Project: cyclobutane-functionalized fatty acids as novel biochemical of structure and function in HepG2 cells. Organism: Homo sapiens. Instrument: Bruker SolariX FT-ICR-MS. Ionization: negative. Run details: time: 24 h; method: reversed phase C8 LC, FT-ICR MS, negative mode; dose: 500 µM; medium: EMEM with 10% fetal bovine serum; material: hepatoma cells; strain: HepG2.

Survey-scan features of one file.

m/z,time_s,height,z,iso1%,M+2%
855.571,2986,1.2e5,-,-,-
896.538,2991,7.5e4,-,-,-
459.196,2994,1.2e5,-,-,-
804.557,2994,1.2e5,-,-,-
830.560,2995,1.1e5,-,-,-
870.524,2999,1.1e5,-,-,-
1454.946,3005,1.4e5,-,-,-
459.196,3005,1.1e5,-,-,-
804.557,3007,1.1e5,-,-,-
792.519,3008,1.1e5,-,-,-
896.537,3009,1.1e5,-,-,-
1399.895,3011,8.9e4,-,-,-
718.523,3012,7.2e4,-,-,-
778.531,3014,1.1e5,-,-,-
459.196,3019,1.1e5,-,-,-
857.651,3021,1.2e5,-,-,-
804.559,3022,8.6e4,-,-,-
747.548,3029,1.3e5,-,-,-
807.574,3030,8.1e4,-,-,-
747.548,3039,1.3e5,-,-,-
459.197,3040,8.2e4,-,-,-
804.559,3042,1.1e5,-,-,-
650.354,3042,7.6e4,-,-,-
981.098,3043,1.3e5,-,-,-
830.559,3043,9.0e4,-,-,-
649.913,3050,8.7e4,-,-,-
1429.932,3056,1.4e5,-,-,-
830.574,3065,1.3e5,-,-,-
818.494,3065,1.1e5,-,-,-
826.536,3066,7.1e4,-,-,-
267.531,3071,9.9e4,-,-,-
938.506,3072,1.3e5,-,-,-
828.533,3073,1.3e5,-,-,-
752.517,3073,1.1e5,-,-,-
718.522,3075,1.3e5,-,-,-
259.193,3076,7.1e4,-,-,-
276.537,3078,6.6e4,-,-,-
828.575,3079,1.3e5,-,-,-
818.571,3080,1.2e5,-,-,-
1006.487,3080,1.2e5,-,-,-
802.559,3081,1.3e5,-,-,-
808.577,3081,9.7e4,-,-,-
764.526,3082,9.3e4,-,-,-
258.858,3083,1.3e5,-,-,-
897.540,3084,1.3e5,-,-,-
860.503,3084,1.2e5,-,-,-
980.476,3085,1.4e5,-,-,-
275.047,3085,6.8e4,-,-,-
276.203,3088,9.7e4,-,-,-
802.520,3089,1.4e5,-,-,-
223.036,3092,7.5e4,-,-,-
859.603,3093,8.3e4,-,-,-
669.057,3095,1.1e5,-,-,-
264.190,3095,5.8e4,-,-,-
828.083,3096,1.2e5,-,-,-
805.560,3100,1.3e5,-,-,-
776.544,3103,1.2e5,-,-,-
828.084,3105,1.0e5,-,-,-
669.057,3106,9.8e4,-,-,-
748.551,3106,9.5e4,-,-,-
272.006,3109,9.4e4,-,-,-
669.085,3111,9.8e4,-,-,-
982.098,3115,9.8e4,-,-,-
223.036,3131,7.0e4,-,-,-
649.205,3131,6.0e4,-,-,-
649.841,3159,8.3e4,-,-,-
223.036,3178,7.6e4,-,-,-
669.058,3179,8.1e4,-,-,-
981.098,3209,1.3e5,-,-,-
669.057,3226,8.9e4,-,-,-
981.098,3229,1.1e5,-,-,-
669.058,3233,7.9e4,-,-,-
981.098,3242,1.2e5,-,-,-
828.084,3274,8.7e4,-,-,-
981.098,3292,1.3e5,-,-,-
223.036,3307,5.3e4,-,-,-
981.098,3313,1.0e5,-,-,-
223.036,3321,6.7e4,-,-,-
828.085,3322,8.2e4,-,-,-
981.098,3350,1.4e5,-,-,-
669.058,3365,6.4e4,-,-,-
981.099,3395,1.2e5,-,-,-
669.057,3406,6.4e4,-,-,-
649.367,3413,8.2e4,-,-,-
981.099,3418,1.3e5,-,-,-
275.047,3463,5.0e4,-,-,-
223.036,3478,6.5e4,-,-,-
223.036,3497,5.9e4,-,-,-
649.930,3501,6.9e4,-,-,-
649.459,3504,7.5e4,-,-,-
223.036,3514,4.8e4,-,-,-
669.058,3518,7.8e4,-,-,-
223.036,3538,5.3e4,-,-,-
223.036,3564,6.4e4,-,-,-
981.099,3578,1.0e5,-,-,-
